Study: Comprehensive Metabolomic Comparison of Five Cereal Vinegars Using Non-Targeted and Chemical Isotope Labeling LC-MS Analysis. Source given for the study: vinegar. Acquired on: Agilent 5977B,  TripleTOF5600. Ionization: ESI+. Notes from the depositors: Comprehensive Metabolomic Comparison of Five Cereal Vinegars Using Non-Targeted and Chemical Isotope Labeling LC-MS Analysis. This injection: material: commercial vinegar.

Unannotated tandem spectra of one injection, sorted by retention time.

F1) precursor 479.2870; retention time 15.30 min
Intense, above 50% of base peak:
479.2931
Moderate, 10-50%:
86.0979; 137.0483; 173.1308; 199.0986; 223.1438; 379.1801; 433.2174; 461.2247; 461.2807; 461.3126
Faint, below 10%:
84.0854; 147.0794; 336.2332

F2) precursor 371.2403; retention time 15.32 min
Intense, above 50% of base peak:
250.9669; 266.9993
Moderate, 10-50%:
73.0485; 222.9365; 248.9912; 265.0222; 281.0545; 355.0712; 371.2386
Faint, below 10%:
149.0463; 205.0160; 206.9975; 207.0356; 268.9816

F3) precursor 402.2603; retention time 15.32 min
Intense, above 50% of base peak:
72.0824; 144.1018; 231.1740
Moderate, 10-50%:
86.0990; 163.0737; 172.0913; 183.1161; 184.1010; 222.1110; 271.1596; 323.0890; 384.1096; 384.1304
Faint, below 10%:
86.0954

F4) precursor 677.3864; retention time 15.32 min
Intense, above 50% of base peak:
263.1367; 298.1757; 415.2542
Moderate, 10-50%:
70.0663; 86.0991; 175.1010; 185.0977; 185.1652; 203.1029; 316.1861; 387.2590; 397.2481; 631.1957
Faint, below 10%:
436.2188

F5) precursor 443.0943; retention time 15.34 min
Intense, above 50% of base peak:
177.0520; 284.1094; 331.0785; 425.2544; 443.0922
Moderate, 10-50%:
86.0953; 139.0802; 146.0576; 183.0167; 226.0912; 415.0872
Faint, below 10%:
137.0629; 145.0284; 205.0739

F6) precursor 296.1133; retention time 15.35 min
Intense, above 50% of base peak:
165.0178
Moderate, 10-50%:
65.0414; 97.0264; 121.0296; 149.0211; 278.1416
Faint, below 10%:
84.0448; 93.0387; 109.0551; 164.0322; 164.1009; 194.1005; 240.1004; 250.1037

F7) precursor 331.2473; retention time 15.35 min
Intense, above 50% of base peak:
98.9869; 165.0664; 181.0677; 209.0583; 210.0675; 225.0887; 253.0867; 313.2369
Moderate, 10-50%:
152.0660; 153.0678; 182.0671; 221.0605; 285.1073; 301.1032

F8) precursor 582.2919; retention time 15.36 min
Intense, above 50% of base peak:
227.1380; 358.1955
Moderate, 10-50%:
70.0674; 120.0845; 181.0934; 227.0964; 245.1276; 252.1472; 326.1429; 337.1436; 338.1425; 374.2026; 374.2175; 518.2106

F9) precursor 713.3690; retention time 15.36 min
Intense, above 50% of base peak:
360.1880; 361.1884
Moderate, 10-50%:
217.1357; 240.0997; 263.1406; 353.1671; 353.1849; 361.2028; 450.2331
Faint, below 10%:
264.1472; 354.1862; 354.2031; 451.2382; 598.2850

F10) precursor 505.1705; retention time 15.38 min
Intense, above 50% of base peak:
251.0890; 279.0865
Moderate, 10-50%:
153.0571; 161.0602; 165.0524; 175.0771; 181.0491; 193.0867; 207.0701; 208.0748; 225.0729; 226.0814; 233.0880; 347.1214

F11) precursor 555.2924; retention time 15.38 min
Intense, above 50% of base peak:
171.0915; 327.1449; 440.2296; 555.2880
Moderate, 10-50%:
144.0804; 310.1182
Faint, below 10%:
116.0697; 156.0749; 182.0583; 199.0868; 216.1106; 229.1514; 280.1289; 297.1575

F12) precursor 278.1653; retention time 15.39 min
Intense, above 50% of base peak:
278.1636
Moderate, 10-50%:
195.0898; 262.1323
Faint, below 10%:
168.0775; 180.0815; 181.0791; 196.0966; 220.0917; 221.0974; 234.1025; 236.1125; 237.1260; 248.1166; 263.1397

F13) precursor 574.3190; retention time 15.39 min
Intense, above 50% of base peak:
574.3176
Moderate, 10-50%:
229.1557; 461.2141
Faint, below 10%:
70.0630; 120.0761; 231.0766; 251.1407; 347.1950; 348.1439; 443.2071; 461.2417; 461.2642; 477.2902; 528.3097

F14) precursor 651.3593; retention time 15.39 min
Intense, above 50% of base peak:
230.1400; 263.1370; 335.1998; 567.3170; 597.3294
Moderate, 10-50%:
181.1011; 194.1169; 248.1550; 277.1805; 307.2115; 325.2077; 360.1928; 633.3682; 651.3680

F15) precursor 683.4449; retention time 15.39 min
Intense, above 50% of base peak:
683.4479
Moderate, 10-50%:
407.1977
Faint, below 10%:
70.0667; 86.0983; 178.0799; 255.1487; 263.1385; 270.1497; 299.1810; 299.2026; 310.1430; 407.2243; 582.2370; 665.2424

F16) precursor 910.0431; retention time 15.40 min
Intense, above 50% of base peak:
901.5378
Moderate, 10-50%:
147.1021; 555.2855; 831.4612; 901.4848
Faint, below 10%:
73.0678; 149.0818; 221.1374; 745.4581; 757.4197; 775.4050; 855.5076

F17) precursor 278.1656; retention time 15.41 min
Intense, above 50% of base peak:
278.1637
Moderate, 10-50%:
195.0905; 220.0879; 262.1331
Faint, below 10%:
168.0793; 180.0795; 196.0989; 219.0903; 222.1021; 234.1005; 235.1145; 236.1170; 248.1173; 263.1387

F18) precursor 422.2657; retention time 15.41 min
Intense, above 50% of base peak:
143.0803; 211.1406; 244.0898
Moderate, 10-50%:
72.0803; 86.0950; 96.0478; 147.0394; 150.0960; 168.1351; 251.1362; 263.1776; 309.1786; 379.1686; 404.2040

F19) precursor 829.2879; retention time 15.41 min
Intense, above 50% of base peak:
440.1590; 667.2313
Moderate, 10-50%:
229.1559; 356.1468; 360.1943; 443.1834; 667.2531
Faint, below 10%:
367.1972; 432.1548; 439.1122

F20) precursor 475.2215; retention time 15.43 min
Intense, above 50% of base peak:
251.0892; 279.0852
Moderate, 10-50%:
151.0389; 161.0526; 178.0612; 189.0608; 196.0719; 236.0674; 362.1527; 362.1715
Faint, below 10%:
195.0635; 233.0781; 304.1996; 458.1898

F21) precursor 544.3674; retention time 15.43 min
Intense, above 50% of base peak:
86.0939; 257.1826; 282.1824; 500.2384
Moderate, 10-50%:
116.0742; 177.1086; 185.1066; 261.1699; 282.1978; 300.2034; 306.0907; 385.2652; 508.1733; 526.2583

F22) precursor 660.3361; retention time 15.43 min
Intense, above 50% of base peak:
136.0723; 245.1612; 316.1294; 359.1331; 400.1433; 415.1698; 444.2190; 472.2278; 642.2204
Moderate, 10-50%:
86.0976; 213.1247; 245.1175; 252.0730; 263.1510

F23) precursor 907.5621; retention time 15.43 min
Intense, above 50% of base peak:
890.5247
Moderate, 10-50%:
147.1020; 203.1255; 644.3215; 890.5604; 899.0661; 907.5513
Faint, below 10%:
73.0684; 75.0459; 131.0737; 487.2359; 647.1743; 791.4421; 807.5049

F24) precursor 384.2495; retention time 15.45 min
Intense, above 50% of base peak:
86.0980; 116.0682; 229.1559
Moderate, 10-50%:
70.0671; 128.1082; 211.1355; 244.1026; 248.0560; 248.0915; 266.1482; 268.0313
Faint, below 10%:
154.9909; 221.0439; 366.1661

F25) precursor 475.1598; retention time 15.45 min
Intense, above 50% of base peak:
251.0935; 279.0876
Moderate, 10-50%:
151.0396; 161.0584; 191.0745; 195.0706; 196.0714; 219.0686; 344.1564; 362.1607; 475.1566
Faint, below 10%:
149.0542; 178.0611; 236.0695

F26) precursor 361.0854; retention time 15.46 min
Intense, above 50% of base peak:
315.0797
Moderate, 10-50%:
200.1639; 258.0018; 261.1146; 272.0657; 279.1273
Faint, below 10%:
69.0729; 86.0989; 91.0588; 140.0140; 149.0029; 160.1387; 180.0790; 333.1041

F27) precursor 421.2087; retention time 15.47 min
Intense, above 50% of base peak:
243.0859; 378.1534
Moderate, 10-50%:
172.0872
Faint, below 10%:
72.0842; 185.0289; 198.0631; 199.0648; 200.0748; 244.0966; 257.1068; 299.1061; 330.1101

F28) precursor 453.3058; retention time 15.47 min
Intense, above 50% of base peak:
197.1262; 229.1574; 453.3071
Moderate, 10-50%:
70.0668; 86.1010; 144.0845; 144.1017; 164.0737; 169.1337; 184.0732; 257.1781; 275.0626; 310.2117; 435.1888

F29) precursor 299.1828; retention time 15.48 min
Intense, above 50% of base peak:
283.0511; 299.1789
Moderate, 10-50%:
179.1490; 193.0046; 250.9948; 267.0167
Faint, below 10%:
55.0536; 70.0694; 72.0849; 73.0478; 121.0650; 167.0679; 204.9959; 265.0174

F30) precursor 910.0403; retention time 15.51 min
Intense, above 50% of base peak:
901.5255
Moderate, 10-50%:
147.1004; 367.2404; 431.1257; 555.3074; 611.3256; 745.4583; 901.4891; 901.5517; 910.0386
Faint, below 10%:
73.0635; 149.0749; 203.1263; 277.1673

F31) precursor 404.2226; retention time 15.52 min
Intense, above 50% of base peak:
86.0979; 404.2273
Moderate, 10-50%:
72.0850; 158.1172; 360.1968
Faint, below 10%:
104.0485; 174.0558; 182.0663; 261.0513

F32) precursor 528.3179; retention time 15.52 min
Intense, above 50% of base peak:
159.0903; 285.1212; 302.1496; 528.3243
Moderate, 10-50%:
86.0976; 116.0768; 132.0782; 234.1199; 238.1802; 246.1276; 247.1266; 368.2362; 413.2332; 413.2582

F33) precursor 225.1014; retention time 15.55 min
Intense, above 50% of base peak:
209.0260
Moderate, 10-50%:
120.9931; 164.9671; 166.9821; 167.0664; 189.0124; 191.0165; 192.9944; 193.0106
Faint, below 10%:
77.0418; 139.0488; 169.0706; 182.0807; 192.9784

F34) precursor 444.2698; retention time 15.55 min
Intense, above 50% of base peak:
186.1119; 214.1099; 231.1627; 313.1738
Moderate, 10-50%:
72.0836; 116.0736; 144.0625; 186.0724; 186.0969; 200.0567; 285.1405; 285.1823; 326.1186; 360.1622

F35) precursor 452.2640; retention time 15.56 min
Intense, above 50% of base peak:
452.2678
Moderate, 10-50%:
124.0402; 293.2123; 337.2005
Faint, below 10%:
79.0522; 134.0941; 145.0286; 161.1100; 198.1004; 230.0866

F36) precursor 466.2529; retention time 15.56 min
Intense, above 50% of base peak:
151.0738; 240.0938; 241.1489
Moderate, 10-50%:
144.1004; 145.1072; 254.1019; 254.1162; 263.1419; 316.1270; 323.1892; 335.1395; 353.1488; 353.1772; 466.2500

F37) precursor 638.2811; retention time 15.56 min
Intense, above 50% of base peak:
398.2001; 491.2069; 638.2846
Moderate, 10-50%:
138.0516; 200.1196; 233.1289; 251.1385; 263.0859; 285.1286; 348.1897; 376.1534; 446.1757; 509.2253
Faint, below 10%:
491.2307

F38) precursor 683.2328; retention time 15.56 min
Intense, above 50% of base peak:
683.2297
Faint, below 10%:
212.1242; 245.1220; 246.1162; 263.1523; 303.0884; 437.1212; 456.1339; 520.2828; 619.2595; 635.2208; 653.2252; 665.1841; 665.3328

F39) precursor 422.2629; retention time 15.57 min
Intense, above 50% of base peak:
422.2657
Moderate, 10-50%:
72.0826; 136.0767; 263.1705
Faint, below 10%:
96.0427; 143.0818; 146.1216; 168.1428; 177.0184; 220.1322; 237.1485; 245.1098; 309.1724; 309.1906

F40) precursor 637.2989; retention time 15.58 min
Intense, above 50% of base peak:
490.2162
Moderate, 10-50%:
234.0858; 262.0750; 347.1718; 375.1559; 378.1517; 381.1958; 393.1710; 591.1091; 619.2545
Faint, below 10%:
247.1234; 362.1508; 532.2046; 591.1366

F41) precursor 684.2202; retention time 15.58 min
Intense, above 50% of base peak:
341.0185; 355.0758
Moderate, 10-50%:
221.0786; 263.1362; 281.0522; 295.1026; 324.9930; 429.0916; 456.1124; 594.2115; 624.2267
Faint, below 10%:
250.9596; 266.9916; 429.1018

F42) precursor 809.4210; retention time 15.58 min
Intense, above 50% of base peak:
694.3532; 809.4241
Moderate, 10-50%:
217.1347; 226.1213; 227.1021; 339.2029; 453.2096; 454.2612; 486.2626; 538.3137; 566.2738; 566.3008; 581.2534
Faint, below 10%:
425.2029

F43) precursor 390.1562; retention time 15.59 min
Intense, above 50% of base peak:
137.0638; 175.0758; 283.0497; 357.0682
Moderate, 10-50%:
70.0620; 73.0455; 145.0990; 160.0540; 187.0385; 249.0784; 251.1586; 252.9686; 269.0034; 291.1614

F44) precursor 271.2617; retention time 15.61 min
Intense, above 50% of base peak:
180.0792; 225.1044
Moderate, 10-50%:
71.0513; 81.0721; 93.0698; 114.0540; 128.0641; 139.9816; 140.0505; 144.0790; 146.0656; 166.0581; 167.0744; 225.0823

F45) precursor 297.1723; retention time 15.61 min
Intense, above 50% of base peak:
248.9878; 265.0161; 281.0544
Moderate, 10-50%:
73.0480; 110.0577; 178.9985; 191.0034; 192.9812; 200.1659; 203.0006; 205.0171; 207.0286; 297.1708
Faint, below 10%:
138.0859

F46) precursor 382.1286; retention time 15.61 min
Intense, above 50% of base peak:
244.0961
Moderate, 10-50%:
382.1241
Faint, below 10%:
110.0573; 121.0300; 185.0634; 186.0942; 188.1011; 215.0956; 216.0686; 216.0974; 240.1055; 267.1345; 268.0995; 314.0989

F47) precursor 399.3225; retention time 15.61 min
Intense, above 50% of base peak:
381.3088
Moderate, 10-50%:
363.1465; 363.2994
Faint, below 10%:
70.0695; 72.0829; 91.0536; 167.0607; 235.0872; 268.1296; 297.0793; 309.1898; 353.1355; 364.2761; 381.1530

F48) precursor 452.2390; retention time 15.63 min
Intense, above 50% of base peak:
120.0814; 244.1006; 434.1773
Moderate, 10-50%:
74.0617; 77.0423; 181.0493; 238.1360; 279.1763; 287.1145; 303.1331; 339.1506; 355.1245; 434.2445; 452.2326

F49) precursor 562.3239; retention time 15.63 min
Intense, above 50% of base peak:
263.1383
Moderate, 10-50%:
562.3267
Faint, below 10%:
70.0659; 70.0724; 86.0969; 264.1396; 273.1104; 376.2083; 544.2066

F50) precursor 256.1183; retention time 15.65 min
Intense, above 50% of base peak:
210.1114
Moderate, 10-50%:
154.0575; 165.0703; 168.0660
Faint, below 10%:
55.0581; 103.0561; 106.0648; 115.0494; 124.0751; 124.1096; 126.0570; 156.0415; 156.0647; 210.0603

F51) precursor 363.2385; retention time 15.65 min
Intense, above 50% of base peak:
151.1106; 263.1979; 274.1902; 291.1833; 292.1848
Moderate, 10-50%:
70.0683; 91.0536; 95.0889; 96.0525; 119.0795; 121.1024; 273.1839; 317.1086

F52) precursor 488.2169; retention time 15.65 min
Intense, above 50% of base peak:
431.6672; 488.2166
Moderate, 10-50%:
70.0668; 116.0683; 120.0815; 121.0875; 423.1630
Faint, below 10%:
198.1230; 243.1043; 261.1595; 295.0819; 360.1312; 360.1834; 431.6885

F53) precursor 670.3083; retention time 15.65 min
Intense, above 50% of base peak:
263.1368; 360.1913
Moderate, 10-50%:
217.1408; 221.1299; 228.1084; 245.1251; 362.0795; 408.1625; 444.2073; 508.2146
Faint, below 10%:
215.1428; 277.1120; 315.0913; 670.3079

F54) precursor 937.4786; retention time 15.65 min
Intense, above 50% of base peak:
709.3315; 937.4740
Moderate, 10-50%:
229.1547; 257.1204; 337.1542; 354.1754; 465.2129; 473.2666; 562.2635; 681.3338
Faint, below 10%:
240.0997; 373.1909; 437.2173; 709.2789

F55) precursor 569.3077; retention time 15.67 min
Intense, above 50% of base peak:
341.1573; 569.3008
Moderate, 10-50%:
139.0514; 156.0780; 158.0958; 168.0831; 185.1084; 196.0770; 230.1331; 297.1643; 454.2356; 454.2576; 551.2090
Faint, below 10%:
378.1790

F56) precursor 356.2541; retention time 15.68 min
Intense, above 50% of base peak:
70.0657; 169.1320; 197.1258; 310.1956
Moderate, 10-50%:
91.0557; 119.0515; 137.0647; 157.0827; 167.0776; 206.0968; 228.1064; 235.0992; 279.1055
Faint, below 10%:
282.1090

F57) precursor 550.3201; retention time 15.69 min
Intense, above 50% of base peak:
229.1533
Moderate, 10-50%:
70.0675; 342.2299
Faint, below 10%:
86.0943; 181.0894; 183.1434; 183.1553; 211.1410; 221.1311; 292.1487; 342.2125; 342.2520; 504.3138; 532.2501

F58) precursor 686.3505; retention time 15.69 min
Intense, above 50% of base peak:
263.1386; 311.1336
Moderate, 10-50%:
213.1245; 277.0886; 424.2282; 431.0949
Faint, below 10%:
147.1003; 283.1532; 341.0168; 361.1737; 417.1563; 612.2313; 650.2242; 668.1868

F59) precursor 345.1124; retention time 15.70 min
Intense, above 50% of base peak:
299.1038
Moderate, 10-50%:
69.0720; 109.0669; 145.1059; 150.9788; 152.0604; 171.1120; 242.0285; 291.1897
Faint, below 10%:
91.0557; 93.0690; 170.1008; 173.1123; 299.1666

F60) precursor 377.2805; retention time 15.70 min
Intense, above 50% of base peak:
137.0582; 145.0583; 169.1001; 181.0624; 243.1717; 271.1666; 275.1471; 342.2350
Moderate, 10-50%:
97.0685; 157.0730; 166.0801; 172.0833; 173.0901; 359.2610

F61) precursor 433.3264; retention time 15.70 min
Intense, above 50% of base peak:
433.3245
Moderate, 10-50%:
231.1730; 397.3014; 398.2861; 415.3112
Faint, below 10%:
72.0853; 153.0508; 175.0768; 181.0463; 214.1438; 228.1651; 255.1895; 362.2658; 416.3106

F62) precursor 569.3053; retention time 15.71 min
Intense, above 50% of base peak:
341.1579; 454.2462; 569.3006
Moderate, 10-50%:
86.0982; 158.0947; 167.0509; 185.1085; 196.0747; 230.1287; 263.0963; 280.1236; 297.1511; 341.1731
Faint, below 10%:
184.0737

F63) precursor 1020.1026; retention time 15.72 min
Intense, above 50% of base peak:
1011.5839
Moderate, 10-50%:
147.0984; 555.2985; 653.2292; 1003.0971; 1011.6262; 1011.6556; 1012.1044; 1020.1010
Faint, below 10%:
995.5575

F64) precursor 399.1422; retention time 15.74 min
Intense, above 50% of base peak:
363.2937; 381.3153; 399.1446
Moderate, 10-50%:
113.9667; 135.1195; 147.1153; 381.1504
Faint, below 10%:
71.0488; 91.0557; 120.0796; 141.0721; 174.0968; 335.1033; 346.2542

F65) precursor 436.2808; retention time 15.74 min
Intense, above 50% of base peak:
86.0952; 136.0746; 199.1799; 210.1117
Moderate, 10-50%:
151.0689; 193.0832; 227.1791; 323.1723; 339.1914
Faint, below 10%:
119.0462; 123.0484; 164.0999; 227.1589; 323.1499

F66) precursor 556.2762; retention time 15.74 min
Intense, above 50% of base peak:
171.0925; 328.1296; 441.2144; 556.2720
Moderate, 10-50%:
144.0800; 229.1549; 300.1335
Faint, below 10%:
86.0955; 116.0689; 154.0682; 199.0876; 215.1444; 283.1071; 311.1027

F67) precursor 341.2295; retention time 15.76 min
Intense, above 50% of base peak:
341.2279
Moderate, 10-50%:
91.0532; 135.1179; 152.0572; 152.0691; 164.0688; 165.0665; 220.0482; 235.0719; 291.0681; 291.0825
Faint, below 10%:
93.0726; 167.0904; 182.0836

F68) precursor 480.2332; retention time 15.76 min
Intense, above 50% of base peak:
209.0659; 237.0506; 306.1264; 480.2280
Moderate, 10-50%:
86.0989; 158.1131; 165.0486; 209.0780; 462.1546
Faint, below 10%:
121.1009; 237.0639; 331.2460

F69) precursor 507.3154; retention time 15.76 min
Intense, above 50% of base peak:
507.3180
Moderate, 10-50%:
70.0645; 235.1416; 263.1382; 461.1130; 489.1900; 489.2556
Faint, below 10%:
158.1164; 260.1118; 283.1032; 345.1209; 394.2220; 394.2410

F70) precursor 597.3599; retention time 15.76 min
Intense, above 50% of base peak:
325.1833; 353.1726; 353.1948; 466.2479
Moderate, 10-50%:
86.0953; 213.1295; 226.0957; 263.1386; 264.1434; 296.1280; 387.1570; 438.2582; 466.2746; 579.2599

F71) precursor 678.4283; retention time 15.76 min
Intense, above 50% of base peak:
275.1506; 570.2654; 607.2365; 661.3976; 661.4158
Moderate, 10-50%:
115.0426; 147.1000; 221.1249; 221.1438; 678.4225
Faint, below 10%:
70.0637

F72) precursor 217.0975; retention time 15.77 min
Intense, above 50% of base peak:
53.0411; 80.0496; 121.0740; 149.0674; 217.0971
Moderate, 10-50%:
55.0584; 77.0432; 95.0193; 145.0738; 161.1069
Faint, below 10%:
69.0718; 73.0668; 146.0842; 159.0984

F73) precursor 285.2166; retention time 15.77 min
Intense, above 50% of base peak:
70.0669; 116.0690; 172.1317
Moderate, 10-50%:
86.0967
Faint, below 10%:
69.0727; 81.0369; 115.0510; 133.0630; 169.0747; 169.0909; 171.0915; 171.1044; 182.0845; 229.1586

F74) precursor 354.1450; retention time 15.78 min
Intense, above 50% of base peak:
211.0864; 239.0842
Moderate, 10-50%:
137.0540; 156.0792; 169.0734; 169.0786; 183.0895; 184.0745; 193.0794; 257.1025; 266.1173
Faint, below 10%:
129.0716; 149.0638; 161.0957

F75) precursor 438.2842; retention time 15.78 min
Intense, above 50% of base peak:
438.2840
Moderate, 10-50%:
124.0387; 161.0554
Faint, below 10%:
55.0579; 79.0565; 187.0878; 248.0762

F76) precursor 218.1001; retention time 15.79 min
Intense, above 50% of base peak:
200.1286
Moderate, 10-50%:
77.0365; 80.0488; 81.0522; 83.0489; 84.0832; 122.0821; 128.1091; 150.0743; 175.0609; 218.1019
Faint, below 10%:
53.0407; 156.1007; 182.1207

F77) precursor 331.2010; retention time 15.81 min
Intense, above 50% of base peak:
234.1455
Moderate, 10-50%:
70.0672; 86.0980; 98.9862; 105.0698; 129.0742; 144.1026; 188.1398; 313.0266
Faint, below 10%:
98.0932; 120.0755; 120.0834; 209.0442; 285.0964

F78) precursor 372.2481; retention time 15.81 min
Intense, above 50% of base peak:
267.9967
Moderate, 10-50%:
73.0489; 223.9395; 249.9876; 250.9660; 251.9665; 266.0206; 267.0005; 282.0526; 356.0683
Faint, below 10%:
208.0312; 248.9914; 354.2144; 356.0860

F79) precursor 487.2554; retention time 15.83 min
Intense, above 50% of base peak:
86.0967; 116.0697
Moderate, 10-50%:
70.0675; 120.0824; 229.1456; 231.1098; 259.0969; 344.1931; 469.3455
Faint, below 10%:
151.1220; 186.0977; 316.1707; 340.1351; 372.1905

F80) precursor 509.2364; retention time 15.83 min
Intense, above 50% of base peak:
509.2339
Moderate, 10-50%:
219.1544
Faint, below 10%:
86.0947; 257.1034; 299.0889; 299.1150; 316.1675; 366.1931; 412.2003; 481.2485

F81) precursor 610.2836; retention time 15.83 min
Intense, above 50% of base peak:
610.2753
Moderate, 10-50%:
355.0609; 497.2007
Faint, below 10%:
73.0485; 147.0672; 221.0863; 267.0030; 281.0500; 354.1399; 400.1528; 400.9731; 400.9826; 453.1832; 566.2700

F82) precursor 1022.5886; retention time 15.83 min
Intense, above 50% of base peak:
1022.5804
Faint, below 10%:
235.1251; 594.3258; 612.3168

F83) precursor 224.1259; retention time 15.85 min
Intense, above 50% of base peak:
178.0311; 192.0000; 208.0361
Moderate, 10-50%:
96.9382; 109.0101; 150.0365; 160.9586; 161.9543; 165.9854; 206.0289
Faint, below 10%:
120.0001; 122.0213; 163.9743; 210.0066

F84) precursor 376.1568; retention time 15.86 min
Intense, above 50% of base peak:
70.0669; 121.9885; 182.0730; 283.0721; 329.0823; 352.1244; 353.1434; 367.1431; 368.1578
Moderate, 10-50%:
84.0426; 120.0742; 233.1056; 276.0653; 319.1136

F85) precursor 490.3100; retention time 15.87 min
Intense, above 50% of base peak:
263.1392; 264.1439
Moderate, 10-50%:
70.0677; 86.0964
Faint, below 10%:
71.0683; 87.0985; 199.1788; 200.1799; 264.1118

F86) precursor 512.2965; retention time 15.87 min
Intense, above 50% of base peak:
512.2891
Moderate, 10-50%:
364.2116; 365.2198
Faint, below 10%:
86.0939; 267.1645; 268.1659; 294.1131; 313.0968; 319.2245; 423.2299; 430.2514; 454.2260; 455.7507; 468.1701

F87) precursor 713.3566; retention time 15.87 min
Intense, above 50% of base peak:
229.1538; 245.1124; 713.3575
Moderate, 10-50%:
70.0671; 217.1329; 218.1349; 230.1559; 322.1748; 360.1919; 473.2750; 474.2787; 484.2193; 485.2203; 489.2326

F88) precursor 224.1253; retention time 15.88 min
Intense, above 50% of base peak:
191.9982; 208.0285
Moderate, 10-50%:
119.9987; 150.0397; 163.9715; 165.9893; 178.0307; 182.0261
Faint, below 10%:
74.0474; 121.0255; 137.0092; 137.9640; 190.9958; 206.0299

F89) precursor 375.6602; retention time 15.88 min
Intense, above 50% of base peak:
278.0403; 319.1161; 375.6555
Moderate, 10-50%:
70.0673; 86.0994; 175.0131; 191.1804; 200.1694; 207.0369; 318.1060; 347.0845; 353.1461; 354.1581; 360.1220

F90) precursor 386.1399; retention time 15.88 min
Intense, above 50% of base peak:
165.0690; 220.0766; 266.0797
Moderate, 10-50%:
77.0406; 103.0546; 121.0640; 192.0772; 248.0667; 386.1393
Faint, below 10%:
93.0723; 152.0631; 190.0641; 191.0689; 248.0815

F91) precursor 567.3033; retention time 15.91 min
Intense, above 50% of base peak:
263.1390; 360.1927
Moderate, 10-50%:
72.0834; 181.0960; 209.0926; 226.1167; 240.0979; 243.1434; 326.1732; 354.1706; 354.1862; 393.2493; 421.2390; 535.3361
